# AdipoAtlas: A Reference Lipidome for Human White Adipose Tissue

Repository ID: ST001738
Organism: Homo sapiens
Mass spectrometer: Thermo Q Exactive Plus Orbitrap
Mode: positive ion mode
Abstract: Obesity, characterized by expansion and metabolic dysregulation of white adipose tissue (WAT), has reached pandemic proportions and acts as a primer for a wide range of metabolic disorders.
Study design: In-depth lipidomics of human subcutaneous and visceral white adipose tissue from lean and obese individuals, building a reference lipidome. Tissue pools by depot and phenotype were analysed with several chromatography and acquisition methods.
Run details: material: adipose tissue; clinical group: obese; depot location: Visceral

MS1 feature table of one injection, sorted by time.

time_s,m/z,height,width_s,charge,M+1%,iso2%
573,435.347,4.9e5,11,-,-,-
573,223.133,1.6e6,6,-,-,-
574,214.084,9.6e5,12,-,-,-
574,634.430,4.7e5,13,3,126,-
575,146.980,4.5e6,5,-,-,-
575,103.956,1.4e6,20,-,-,-
576,141.000,3.4e6,12,-,-,-
576,226.951,2.0e6,43,-,-,-
579,146.980,4.6e6,3,-,-,-
579,285.298,1.1e6,14,1,11,-
579,379.318,9.9e5,9,1,24,-
579,214.084,9.4e5,13,-,-,-
579,216.923,6.7e5,78,-,-,-
579,159.011,9.5e5,8,-,-,-
580,619.755,7.0e5,13,3,111,-
580,146.980,4.5e6,5,-,-,-
581,284.295,5.7e6,13,-,-,-
581,105.954,6.5e5,33,-,-,-
583,605.079,8.3e5,12,3,88,-
584,590.404,7.5e5,17,-,-,-
585,146.980,4.5e6,2,-,-,-
585,214.084,1.0e6,10,-,-,-
585,223.096,7.1e5,42,-,-,-
586,159.011,9.4e5,3,-,-,-
586,121.966,7.4e5,163,-,-,-
587,590.738,8.5e5,15,-,-,-
588,159.011,9.4e5,5,-,-,-
588,350.303,7.4e5,10,-,-,-
589,328.321,2.1e6,10,1,23,-
590,431.313,1.5e6,10,1,26,5
590,503.371,5.8e5,17,1,35,-
591,453.295,7.8e5,10,-,-,-
592,146.980,4.5e6,2,-,-,-
592,164.013,8.0e5,213,-,-,-
592,223.096,6.5e5,6,-,-,-
592,575.729,6.4e5,15,3,97,-
593,310.310,9.7e5,18,1,22,-
594,146.980,4.6e6,2,-,-,-
595,223.133,5.2e5,10,-,-,-
596,223.096,6.5e5,2,-,-,-
596,832.562,6.1e5,13,1,52,-
598,141.000,3.5e6,13,-,-,-
598,103.956,1.3e6,22,-,-,-
598,339.287,1.1e6,9,1,20,-
598,160.023,4.9e5,62,-,-,-
599,214.084,1.1e6,9,-,-,-
599,833.064,5.6e5,16,-,-,-
599,511.328,5.5e5,8,1,31,-
600,810.549,8.3e5,16,-,-,-
600,431.169,6.2e5,9,1,25,-
602,811.051,6.9e5,15,-,-,-
602,365.303,6.5e5,9,1,24,-
604,789.038,8.7e5,13,1,23,-
604,811.553,4.7e5,14,-,-,-
605,146.980,4.5e6,5,-,-,-
605,226.951,1.4e6,6,-,-,-
605,436.317,9.0e5,9,1,24,-
606,214.084,1.1e6,17,-,-,-
607,788.536,9.4e5,15,1,45,-
607,444.420,5.0e5,7,-,-,-
607,482.360,5.1e6,11,1,29,5
607,534.374,3.7e6,10,1,31,5
607,426.394,5.8e5,9,1,45,-
608,909.783,3.0e6,7,1,56,19
608,766.523,9.0e5,14,-,-,-
609,146.980,4.0e6,2,-,-,-
609,125.986,1.4e6,213,-,-,-
609,466.404,4.9e5,8,-,-,-
610,446.411,4.0e6,9,1,10,-
610,492.383,1.8e6,8,1,30,-
610,491.386,5.4e5,8,-,-,-
610,444.388,5.0e5,10,-,-,-
611,149.023,2.5e6,27,-,-,-
611,524.345,8.8e5,8,1,29,32
611,767.025,7.7e5,15,2,51,-
611,444.421,6.5e5,8,-,-,-
611,362.236,6.2e5,10,1,26,-
611,423.326,6.0e5,9,1,29,-
611,118.065,2.2e6,110,-,-,-
611,193.086,1.6e6,5,1,17,-
611,159.011,1.0e6,29,1,10,-
612,141.000,3.8e6,17,-,-,-
613,433.331,5.6e6,8,1,26,5
613,389.197,1.5e6,13,-,-,-
613,125.986,1.4e6,39,-,-,-
613,450.358,8.7e5,8,-,-,-
613,457.185,6.2e5,20,-,-,-
613,146.980,4.4e6,4,-,-,-
613,102.092,3.2e6,52,-,-,-
613,501.355,9.8e5,13,1,31,-
613,744.510,8.8e5,16,1,47,-
613,223.096,6.9e5,18,-,-,-
613,693.435,5.1e5,10,-,-,-
613,151.075,4.8e5,8,-,-,-
614,149.023,4.6e6,3,-,-,-
614,395.214,2.1e6,12,-,-,-
614,625.448,5.4e5,9,1,37,-
614,327.227,4.8e5,10,1,25,-
615,400.378,1.6e6,9,1,26,6
615,396.218,4.7e5,11,-,-,-
